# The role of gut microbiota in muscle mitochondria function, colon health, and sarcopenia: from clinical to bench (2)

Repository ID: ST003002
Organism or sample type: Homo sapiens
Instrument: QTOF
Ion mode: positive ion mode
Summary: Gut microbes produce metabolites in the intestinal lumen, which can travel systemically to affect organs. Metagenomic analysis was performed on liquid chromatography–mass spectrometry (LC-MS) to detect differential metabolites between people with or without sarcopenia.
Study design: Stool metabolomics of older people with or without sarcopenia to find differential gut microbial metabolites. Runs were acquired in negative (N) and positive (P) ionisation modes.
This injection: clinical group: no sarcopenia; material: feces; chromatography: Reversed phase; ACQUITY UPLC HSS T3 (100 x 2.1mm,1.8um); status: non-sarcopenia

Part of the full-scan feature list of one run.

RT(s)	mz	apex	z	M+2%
53	121.502	8.3e2	-	-
53	200.151	7.7e2	-	-
53	116.977	6.8e2	-	-
53	180.981	5.1e2	-	-
53	274.967	5.1e2	-	-
54	303.155	7.1e2	-	-
54	91.005	5.7e2	-	-
54	296.946	4.7e2	-	-
54	187.180	4.2e2	-	-
54	175.002	4.0e2	-	-
54	205.191	3.8e2	-	-
54	82.997	3.7e2	-	-
54	194.962	7.2e2	-	-
54	130.012	5.3e2	-	-
54	196.957	3.3e2	-	-
54	181.104	3.0e2	-	-
55	202.143	6.8e2	-	-
55	137.046	6.1e2	-	-
55	178.985	5.0e2	-	-
55	90.507	4.5e2	-	-
55	312.921	4.2e2	-	-
55	209.129	4.1e2	-	-
55	131.082	4.1e2	-	-
55	228.160	6.4e2	-	-
55	169.098	5.4e2	-	-
55	189.124	4.8e2	-	-
56	213.124	1.2e3	-	-
56	177.993	5.7e2	-	-
56	129.514	5.6e2	-	-
56	219.134	3.8e2	-	-
56	74.983	3.7e2	-	-
56	242.000	3.0e2	-	-
56	294.955	2.8e2	-	-
56	78.035	9.1e2	-	-
56	123.055	5.7e2	-	-
56	93.057	4.9e2	-	-
56	333.017	4.6e2	-	-
57	124.039	9.7e2	-	-
57	132.138	7.0e2	-	-
57	138.000	5.1e2	-	-
57	187.109	5.0e2	-	-
57	98.097	1.3e3	-	-
57	168.102	6.1e2	-	-
57	157.097	4.1e2	-	-
57	130.050	3.5e2	-	-
58	98.993	8.4e2	-	-
58	116.107	6.9e2	-	-
58	131.118	5.5e2	-	-
58	135.091	5.4e2	-	-
58	183.112	4.8e2	-	-
58	257.978	1.3e3	-	-
58	130.123	1.1e3	-	-
58	165.103	6.8e2	-	-
58	98.497	5.4e2	-	-
58	150.951	4.4e2	-	-
58	96.044	3.9e2	-	-
58	62.019	3.7e2	-	-
58	137.504	3.0e2	-	-
59	289.931	5.4e2	-	-
59	182.165	3.8e2	-	-
59	254.102	3.4e2	-	-
59	105.982	8.5e2	-	-
59	91.481	3.7e2	-	-
60	319.259	7.6e2	-	-
60	55.055	7.1e2	-	-
60	265.111	6.3e2	-	-
60	182.117	5.4e2	-	-
60	122.072	5.1e2	-	-
60	83.050	5.0e2	-	-
60	144.989	8.7e2	-	-
61	209.964	7.1e2	-	-
61	51.477	5.2e2	-	-
61	112.112	5.2e2	-	-
61	117.055	4.8e2	-	-
61	69.070	3.9e2	-	-
61	114.092	9.9e2	-	-
61	150.092	8.6e2	-	-
61	123.092	7.6e2	-	-
61	120.081	5.7e2	-	-
61	270.976	3.8e2	-	-
62	61.011	1.2e3	-	-
62	329.988	8.9e2	-	-
62	171.113	7.7e2	-	-
62	65.994	7.1e2	-	-
62	183.113	5.8e2	-	-
62	189.160	5.8e2	-	-
62	149.107	1.2e3	-	-
62	155.083	8.4e2	-	-
62	216.170	7.0e2	-	-
62	153.104	3.9e2	-	-
63	176.139	4.5e2	-	-
63	188.165	9.9e2	-	-
63	137.107	9.6e2	-	-
63	167.119	7.2e2	-	-
63	99.092	5.0e2	-	-
64	206.118	5.1e2	-	-
64	260.197	7.0e2	-	-
64	187.144	4.7e2	-	-
65	187.180	4.1e2	-	-
65	154.109	3.3e2	-	-
65	205.117	5.2e2	-	-
67	175.108	1.3e3	-	-
67	118.086	1.2e3	-	-
67	185.128	9.3e2	-	-
67	125.107	7.3e2	-	-
67	193.133	4.0e2	-	-
67	129.103	3.9e2	-	-
67	135.091	3.7e2	-	-
67	104.053	1.2e3	-	-
67	199.108	8.9e2	-	-
67	245.186	7.2e2	-	-
67	197.128	7.1e2	-	-
67	144.102	7.0e2	-	-
67	188.128	6.9e2	-	-
67	170.081	6.9e2	-	-
67	198.112	6.9e2	-	-
67	235.118	6.7e2	-	-
67	241.155	6.6e2	-	-
67	102.055	6.5e2	-	-
67	80.050	6.4e2	-	-
67	108.044	6.2e2	-	-
67	251.139	6.1e2	-	-
67	175.002	5.8e2	-	-
67	231.143	5.8e2	-	-
67	187.108	5.6e2	-	-
67	207.113	5.5e2	-	-
67	158.118	5.2e2	-	-
67	94.041	5.0e2	-	-
67	252.124	4.8e2	-	-
67	211.143	4.3e2	-	-
67	56.050	4.1e2	-	-
67	95.049	3.4e2	-	-
67	232.129	3.2e2	-	-
67	190.122	2.7e2	-	-
68	123.044	1.2e3	-	-
68	256.118	1.1e3	-	-
68	212.092	1.0e3	-	-
68	164.074	9.5e2	-	-
68	203.140	9.4e2	-	-
68	243.134	7.1e2	-	-
68	255.134	6.6e2	-	-
68	241.120	5.9e2	-	-
68	246.145	5.8e2	-	-
68	269.152	5.6e2	-	-
68	225.124	5.5e2	-	-
68	247.165	5.2e2	-	-
68	245.113	5.0e2	-	-
68	201.124	4.9e2	-	-
68	273.145	4.6e2	-	-
68	319.150	4.4e2	-	-
68	229.156	4.3e2	-	-
68	145.098	4.3e2	-	-
68	193.098	4.2e2	-	-
68	291.155	3.8e2	-	-
68	271.130	3.6e2	-	-
68	268.118	3.5e2	-	-
68	214.109	3.4e2	-	-
68	295.129	3.4e2	-	-
68	308.135	1.3e3	-	-
68	288.201	1.1e3	-	-
68	229.119	1.1e3	-	-
68	217.118	1.1e3	-	-
68	110.035	8.1e2	-	-
68	212.053	7.3e2	-	-
68	242.103	6.1e2	-	-
68	148.061	5.9e2	-	-
68	228.125	5.7e2	-	-
68	184.097	5.6e2	-	-
68	172.133	5.4e2	-	-
68	122.072	4.8e2	-	-
68	221.093	4.5e2	-	-
68	259.164	4.2e2	-	-
68	119.050	4.0e2	-	-
68	147.044	4.0e2	-	-
68	251.103	3.8e2	-	-
68	190.071	3.7e2	-	-
68	289.141	3.1e2	-	-
69	213.124	9.6e2	-	-
69	126.066	8.8e2	-	-
69	130.050	8.8e2	-	-
69	84.045	8.8e2	-	-
69	86.061	7.4e2	-	-
69	91.055	6.3e2	-	-
69	200.128	6.1e2	-	-
69	265.115	5.9e2	-	-
69	258.181	5.8e2	-	-
69	316.101	5.2e2	-	-
69	109.077	5.1e2	-	-
69	316.140	5.1e2	-	-
69	131.082	4.8e2	-	-
69	258.106	4.7e2	-	-
69	113.035	4.4e2	-	-
69	198.076	3.5e2	-	-
69	104.107	1.1e3	-	-
69	203.176	9.4e2	-	-
69	276.107	6.6e2	-	-
69	172.108	6.6e2	-	-
69	352.161	5.9e2	-	-
69	278.124	5.4e2	-	-
69	74.061	3.7e2	-	-
69	178.986	2.9e2	-	-
69	279.134	2.4e2	-	-
70	145.065	1.2e3	-	-
70	237.087	1.2e3	-	-
70	215.102	7.1e2	-	-
70	197.097	7.0e2	-	-
70	151.076	6.2e2	-	-
70	283.129	5.7e2	-	-
70	199.144	3.3e2	-	-
70	117.070	9.2e2	-	-
70	169.098	7.7e2	-	-
70	77.039	7.2e2	-	-
70	143.118	3.9e2	-	-
71	315.156	3.0e2	-	-
71	233.113	1.1e3	-	-
71	237.124	8.5e2	-	-
71	268.025	5.4e2	-	-
71	162.076	4.7e2	-	-
71	231.134	4.0e2	-	-
71	111.044	3.2e2	-	-
72	142.123	8.5e2	-	-
72	305.056	6.4e2	-	-
72	176.065	4.2e2	-	-
72	188.093	3.7e2	-	-
72	188.135	3.6e2	-	-
72	151.123	3.6e2	-	-
72	278.149	4.7e2	-	-
72	308.084	3.9e2	-	-
73	145.134	1.3e3	-	-
73	183.113	4.3e2	-	-
73	308.171	3.8e2	-	-
73	192.103	6.1e2	-	-
73	186.077	5.5e2	-	-
73	92.050	3.6e2	-	-
73	292.101	3.0e2	-	-
73	180.065	3.0e2	-	-
73	81.033	2.8e2	-	-
73	193.098	2.6e2	-	-
74	184.133	7.3e2	-	-
74	258.983	5.0e2	-	-
74	134.097	4.3e2	-	-
74	235.992	1.2e3	-	-
74	142.097	9.0e2	-	-
74	239.021	9.0e2	-	-
74	283.057	5.7e2	-	-
74	286.138	5.3e2	-	-
74	219.048	3.6e2	-	-
74	265.153	3.4e2	-	-
75	166.073	1.2e3	-	-
75	346.196	6.8e2	-	-
75	223.109	6.0e2	-	-
75	221.027	5.3e2	-	-
75	256.166	5.1e2	-	-
75	113.994	4.9e2	-	-
75	190.086	3.8e2	-	-
75	259.129	3.7e2	-	-
75	163.123	3.5e2	-	-
75	269.150	3.2e2	-	-
75	133.032	5.7e2	-	-
75	156.979	3.7e2	-	-
75	166.134	3.7e2	-	-
75	331.234	3.1e2	-	-
75	310.128	3.1e2	-	-
75	142.950	3.0e2	-	-
76	264.145	1.3e3	1	-
76	257.149	5.7e2	-	-
76	202.107	4.2e2	-	-
76	234.113	3.8e2	-	-
76	297.145	3.8e2	-	-
76	336.165	5.8e2	-	-
76	211.109	5.3e2	-	-
76	287.124	3.8e2	-	-
76	276.119	3.4e2	-	-
76	178.985	3.0e2	-	-
76	206.118	2.8e2	-	-
77	269.113	8.5e2	-	-
77	201.102	8.1e2	-	-
77	179.964	6.3e2	-	-
77	448.181	5.6e2	-	-
77	167.056	5.1e2	-	-
77	282.154	4.8e2	-	-
77	167.082	4.2e2	-	-
77	267.057	4.1e2	-	-
77	56.966	3.8e2	-	-
77	226.071	2.8e2	-	-
77	185.997	1.0e3	-	-
77	192.018	4.6e2	-	-
77	292.138	4.6e2	-	-
77	226.999	4.3e2	-	-
77	204.008	4.2e2	-	-
77	159.029	3.8e2	-	-
77	193.099	3.6e2	-	-
78	276.123	5.2e2	-	-
78	173.066	4.4e2	-	-
78	151.061	3.9e2	-	-
78	174.092	3.5e2	-	-
78	177.993	3.4e2	-	-
78	242.110	3.2e2	-	-
78	179.081	2.7e2	-	-
78	288.227	4.7e2	-	-
78	129.067	3.8e2	-	-
78	309.145	3.4e2	-	-
79	74.060	9.4e2	-	-
79	284.099	8.3e2	-	-
79	153.041	8.0e2	-	-
79	111.055	7.6e2	-	-
79	81.033	3.2e2	-	-
79	236.093	5.7e2	-	-
79	125.071	3.7e2	-	-
79	198.087	3.7e2	-	-
79	130.050	3.5e2	-	-
79	273.145	3.0e2	-	-
80	239.103	9.3e2	-	-
80	211.917	4.1e2	-	-
80	159.969	2.7e2	-	-
80	182.117	9.9e2	-	-
80	179.118	4.4e2	-	-
80	322.138	2.8e2	-	-
81	212.092	1.3e3	-	-
81	235.107	8.7e2	-	-
81	237.129	3.1e2	-	-
81	199.108	3.1e2	-	-
81	245.205	2.9e2	-	-
81	221.092	2.7e2	-	-
81	156.076	1.2e3	-	-
81	160.097	8.4e2	-	-
81	208.133	6.4e2	-	-
81	214.117	4.1e2	-	-
81	231.106	3.8e2	-	-
81	189.991	2.7e2	-	-
81	73.085	2.6e2	-	-
82	127.050	1.1e3	-	-
82	223.080	5.0e2	-	-
82	213.096	3.6e2	-	-
82	272.092	2.9e2	-	-
82	252.084	1.3e3	-	-
82	165.054	4.8e2	-	-
82	207.113	3.6e2	-	-
83	142.123	1.2e3	-	-
83	200.128	5.7e2	-	-
83	240.123	8.5e2	-	-
83	220.097	3.2e2	-	-
83	234.076	3.1e2	-	-
83	158.082	2.5e2	-	-
84	256.118	1.2e3	-	-
84	257.114	3.5e2	-	-
84	83.050	4.7e2	-	-
84	126.066	4.1e2	-	-
84	257.116	3.5e2	-	-
84	218.117	3.4e2	-	-
85	148.076	8.8e2	-	-
85	114.091	4.5e2	-	-
85	201.124	2.9e2	-	-
85	210.076	1.1e3	-	-
85	258.145	6.2e2	-	-
85	150.055	5.2e2	-	-
85	195.083	3.8e2	-	-
85	78.023	3.0e2	-	-
86	267.097	6.8e2	-	-
86	300.154	5.6e2	-	-
86	251.102	5.0e2	-	-
86	324.165	4.1e2	-	-
86	259.202	3.2e2	-	-
86	275.075	8.7e2	-	-
86	160.108	6.4e2	-	-
86	227.141	5.2e2	-	-
86	190.144	4.2e2	-	-
86	203.176	3.8e2	-	-
86	266.139	3.2e2	-	-
86	215.113	3.2e2	-	-
86	190.988	3.0e2	-	-
86	299.074	2.8e2	-	-
86	204.086	2.6e2	-	-
87	291.048	7.6e2	-	-
87	183.088	4.7e2	-	-
87	253.093	4.2e2	-	-
87	148.061	3.3e2	-	-
87	236.128	3.3e2	-	-
87	237.121	3.2e2	-	-
87	189.123	8.7e2	-	-
87	239.138	7.2e2	-	-
87	118.921	4.8e2	-	-
87	94.041	3.6e2	-	-
88	181.097	6.6e2	-	-
88	69.070	5.0e2	-	-
88	308.113	3.2e2	-	-
88	244.129	7.3e2	-	-
88	268.104	6.1e2	-	-
88	130.049	5.0e2	-	-
88	173.078	4.4e2	-	-
88	168.101	3.1e2	-	-
88	194.971	2.6e2	-	-
89	150.077	8.2e2	-	-
89	191.023	5.3e2	-	-
89	311.073	5.0e2	-	-
89	230.150	4.4e2	-	-
89	226.069	3.6e2	-	-
89	289.939	3.4e2	-	-
90	81.034	7.3e2	-	-
90	157.061	5.1e2	-	-
